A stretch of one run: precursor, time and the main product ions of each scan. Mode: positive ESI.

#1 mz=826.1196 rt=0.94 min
+ (≤ 5 %): 189.0729, 203.0520, 644.0056. ++ (5–25 %): 205.0955, 623.0323. +++ (25–60 %): 188.0698. ++++ (> 60 %): 622.0273.

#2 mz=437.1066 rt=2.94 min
+ (≤ 5 %): 281.0881, 307.0758, 392.1461. ++ (5–25 %): 105.0710, 108.0449, 124.0853, 157.0090, 180.0441, 186.0328, 213.1103, 280.0929, 298.0652, 317.0365, 336.0483, 353.0589, 354.0635, 372.0728, 373.0647. +++ (25–60 %): 156.0123, 204.0444, 279.0899, 335.0492. ++++ (> 60 %): 371.0673.

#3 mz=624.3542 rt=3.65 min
+ (≤ 5 %): 393.9689, 475.9942, 477.9883, 558.0172. ++ (5–25 %): 540.0056. ++++ (> 60 %): 622.0290.

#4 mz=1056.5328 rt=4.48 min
+ (≤ 5 %): 198.1290, 256.0915, 282.1517, 339.2426, 380.2043, 443.2361, 494.1874, 738.3379, 767.4596, 779.3928, 788.4001, 788.9053, 858.9288, 867.9324, 917.4641, 965.4984, 965.9898, 966.4985, 1047.0179. ++ (5–25 %): 169.1327, 185.0927, 235.1078, 263.1050, 281.1505, 284.1607, 361.1360, 379.2055, 466.2356, 476.1771, 589.2607, 607.2706, 867.4387, 1056.5303. +++ (25–60 %): 197.1267, 465.2341. ++++ (> 60 %): 378.2035.

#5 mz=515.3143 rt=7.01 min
+ (≤ 5 %): 86.0968, 105.1102, 184.0736, 314.2763, 415.2211, 485.7763, 515.3127. ++ (5–25 %): 146.9811, 313.2742, 460.2514, 478.3291. +++ (25–60 %): 104.1068. ++++ (> 60 %): 459.2480.

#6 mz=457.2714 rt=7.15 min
++ (5–25 %): 136.9297, 154.9396, 172.9475, 195.0023, 228.9759, 266.2838, 284.2959, 308.9432, 337.2702, 399.2328, 418.2419, 433.2068, 451.2189, 452.2196. +++ (25–60 %): 176.9911. ++++ (> 60 %): 417.2363.

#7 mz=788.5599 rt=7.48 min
+ (≤ 5 %): 86.0968, 124.9986, 279.2673, 502.3399, 606.4838. ++ (5–25 %): 146.9809, 185.0745, 605.4868, 729.4835, 730.4893, 785.5864, 788.5548. ++++ (> 60 %): 184.0728.

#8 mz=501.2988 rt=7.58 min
+ (≤ 5 %): 145.9967, 228.9775, 308.9424, 478.2313, 495.2390. ++ (5–25 %): 120.9636, 176.9925, 195.0032, 342.3062, 363.2847, 381.2984, 443.2510, 462.2683, 477.2330. +++ (25–60 %): 341.3048. ++++ (> 60 %): 461.2639.

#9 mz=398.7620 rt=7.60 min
+ (≤ 5 %): 86.0955. ++ (5–25 %): 124.9974, 163.0135, 184.0736, 313.2016, 319.1920, 331.2168, 338.2088, 343.1978, 355.2126. ++++ (> 60 %): 337.2027.

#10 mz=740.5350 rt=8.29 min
+ (≤ 5 %): 95.0868, 109.1011, 121.0992, 185.0768, 203.1787, 265.2519, 308.2967, 314.2767, 361.2738, 364.2936, 378.2783, 601.5121. ++ (5–25 %): 313.2740, 363.2894, 600.5076, 604.5387. +++ (25–60 %): 599.5046, 603.5356. ++++ (> 60 %): 184.0731.

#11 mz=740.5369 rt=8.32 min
+ (≤ 5 %): 95.0854, 109.1007, 121.1007, 124.9993, 203.1786, 239.2378, 265.2538, 293.2822, 314.2768, 330.2786, 339.2935, 361.2709, 378.2766, 601.5123. ++ (5–25 %): 185.0763, 313.2747, 363.2895, 364.2905, 600.5087, 604.5374. +++ (25–60 %): 599.5047, 603.5350. ++++ (> 60 %): 184.0730.

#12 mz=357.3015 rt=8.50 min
+ (≤ 5 %): 86.0949. ++ (5–25 %): 124.9990, 185.0742, 250.2555, 265.2730. ++++ (> 60 %): 184.0725, 264.2670.

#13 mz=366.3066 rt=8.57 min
+ (≤ 5 %): 82.0666, 98.9834, 185.0768, 186.0786, 284.2908. ++ (5–25 %): 86.0966, 124.9997, 265.2731. ++++ (> 60 %): 184.0736, 264.2683.

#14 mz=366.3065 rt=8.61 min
+ (≤ 5 %): 82.0654, 185.0748, 266.2733, 284.2944. ++ (5–25 %): 86.0966, 124.9987, 265.2709. ++++ (> 60 %): 184.0729, 264.2679.

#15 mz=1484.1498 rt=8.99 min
+ (≤ 5 %): 731.6071. ++ (5–25 %): 185.0759, 744.5816, 746.5723, 1484.1475. +++ (25–60 %): 743.5794. ++++ (> 60 %): 184.0729, 742.5757.

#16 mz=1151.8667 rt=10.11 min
+ (≤ 5 %): 86.0970, 185.0776, 577.5208, 600.5031, 725.4980. ++ (5–25 %): 146.9803, 599.5030, 723.4936, 724.4956, 761.5900, 762.5861, 784.5752. +++ (25–60 %): 760.5856, 783.5705. ++++ (> 60 %): 184.0729, 782.5670.

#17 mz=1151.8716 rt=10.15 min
+ (≤ 5 %): 577.5220, 600.5037, 766.5740. ++ (5–25 %): 146.9825, 185.0766, 599.4996, 723.4937, 724.4995, 761.5889, 762.5910, 784.5722. +++ (25–60 %): 760.5858, 782.5676, 783.5720. ++++ (> 60 %): 184.0730.

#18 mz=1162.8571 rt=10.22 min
+ (≤ 5 %): 577.5223, 600.5009, 621.4817, 746.4807, 762.5915, 766.5683, 785.5778, 806.5563. ++ (5–25 %): 146.9806, 185.0765, 599.5025, 723.4942, 724.4950, 745.4767, 761.5882, 784.5748, 804.5505, 805.5564. +++ (25–60 %): 760.5840, 783.5710. ++++ (> 60 %): 184.0728, 782.5690.

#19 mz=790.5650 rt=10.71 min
+ (≤ 5 %): 120.9650, 146.9812, 627.5343, 650.5183, 731.4982, 747.4954, 748.4968. ++ (5–25 %): 164.0080, 185.0761, 649.5167. ++++ (> 60 %): 184.0727.

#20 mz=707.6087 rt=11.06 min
+ (≤ 5 %): 184.0742, 705.5895. ++++ (> 60 %): 707.6073.

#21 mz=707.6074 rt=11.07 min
+ (≤ 5 %): 184.0727, 563.5441, 705.5916. ++++ (> 60 %): 707.6080.

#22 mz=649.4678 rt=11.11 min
+ (≤ 5 %): 252.2663, 265.2710, 282.2801, 411.2569, 632.6306, 647.4635. ++ (5–25 %): 169.0480, 241.2170, 242.2201, 264.2694, 410.2596, 449.2920. ++++ (> 60 %): 409.2563, 649.4648.

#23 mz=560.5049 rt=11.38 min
+ (≤ 5 %): 262.2534. ++++ (> 60 %): 560.5020.

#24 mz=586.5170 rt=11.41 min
++++ (> 60 %): 586.5159.

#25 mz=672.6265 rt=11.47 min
++++ (> 60 %): 672.6277.

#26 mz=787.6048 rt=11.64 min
+ (≤ 5 %): 86.0964, 120.9655, 478.3297, 504.3470, 578.5241, 579.5265, 599.5038, 627.5386, 650.5167, 726.5020, 733.5139, 747.4895, 787.6058. ++ (5–25 %): 146.9811, 164.0067, 185.0760, 600.5067, 601.5048, 649.5155, 724.4948, 725.4993, 731.4962, 783.5724, 784.5726, 785.5776. ++++ (> 60 %): 184.0726.

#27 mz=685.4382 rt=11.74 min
+ (≤ 5 %): 683.5372. ++++ (> 60 %): 685.4371.

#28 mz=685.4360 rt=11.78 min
++++ (> 60 %): 685.4365.

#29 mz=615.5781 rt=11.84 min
++++ (> 60 %): 615.5798.

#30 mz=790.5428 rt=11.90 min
+ (≤ 5 %): 120.9659, 504.3492, 587.5447, 627.5367, 628.5398, 650.5228, 732.5015, 734.5129, 748.4988, 786.5947. ++ (5–25 %): 146.9805, 164.0080, 185.0763, 649.5189, 731.4991, 733.5140, 747.4976, 787.6089, 790.5449. ++++ (> 60 %): 184.0729.

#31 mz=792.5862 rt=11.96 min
+ (≤ 5 %): 120.9675, 125.0010, 185.0774, 443.2526, 504.3502, 587.5452, 607.5095, 609.5200, 653.5536, 735.5179, 748.4967, 749.5123, 789.6483. ++ (5–25 %): 146.9813, 164.0072, 627.5306, 649.5204, 650.5175, 731.5014, 732.5005, 733.5128, 734.5210, 747.4979, 790.5471, 792.5859. ++++ (> 60 %): 184.0728.

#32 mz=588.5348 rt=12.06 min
+ (≤ 5 %): 585.5293. ++++ (> 60 %): 588.5353.

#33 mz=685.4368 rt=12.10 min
++ (5–25 %): 616.4995, 617.5074. +++ (25–60 %): 615.4949. ++++ (> 60 %): 685.4364.

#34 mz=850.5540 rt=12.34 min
+ (≤ 5 %): 600.5006, 785.5792. ++ (5–25 %): 164.9914, 576.5187, 577.5203, 578.5267, 597.4897, 598.4849, 599.4982, 721.4760, 722.4933, 724.4963, 725.4984, 784.5749. +++ (25–60 %): 146.9813, 723.4919, 781.5558, 783.5703. ++++ (> 60 %): 780.5540, 782.5632.

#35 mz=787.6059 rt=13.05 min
+ (≤ 5 %): 86.0991, 164.0089, 185.0753, 578.5236, 579.5264, 627.5358, 730.4844, 731.4980, 733.5147, 747.4875, 783.5701, 785.5804, 787.6126. ++ (5–25 %): 146.9809, 600.5051, 601.5074, 649.5195, 724.4990, 725.4994, 729.4832, 784.5751. ++++ (> 60 %): 184.0732.

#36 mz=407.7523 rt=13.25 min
++ (5–25 %): 140.9842, 143.0014, 155.0053, 157.0150, 167.0354, 169.0154, 176.9825, 185.0099, 191.0006, 199.0005, 199.0224, 203.0185, 205.0191, 214.9389, 225.0453, 255.0719, 256.0062, 327.1625, 331.1315, 334.1716, 351.1624. +++ (25–60 %): 86.0959, 131.0006, 174.9891, 181.0245, 189.0043, 333.1508, 336.1789, 337.1800, 353.1734, 354.1977, 355.1933. ++++ (> 60 %): 124.9986, 163.0154, 184.0730, 335.1656.

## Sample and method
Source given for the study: food metagenome
Mass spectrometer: maXis
Extract: ethanol-water (19:1)
Material: commercial pig intensive breeding
Method: C18 reverse phase UHPLC, maXis Impact HD, ESI positive, LC-MS/MS
Study: GFOP - Food - Italy - Italy plate1
Accession: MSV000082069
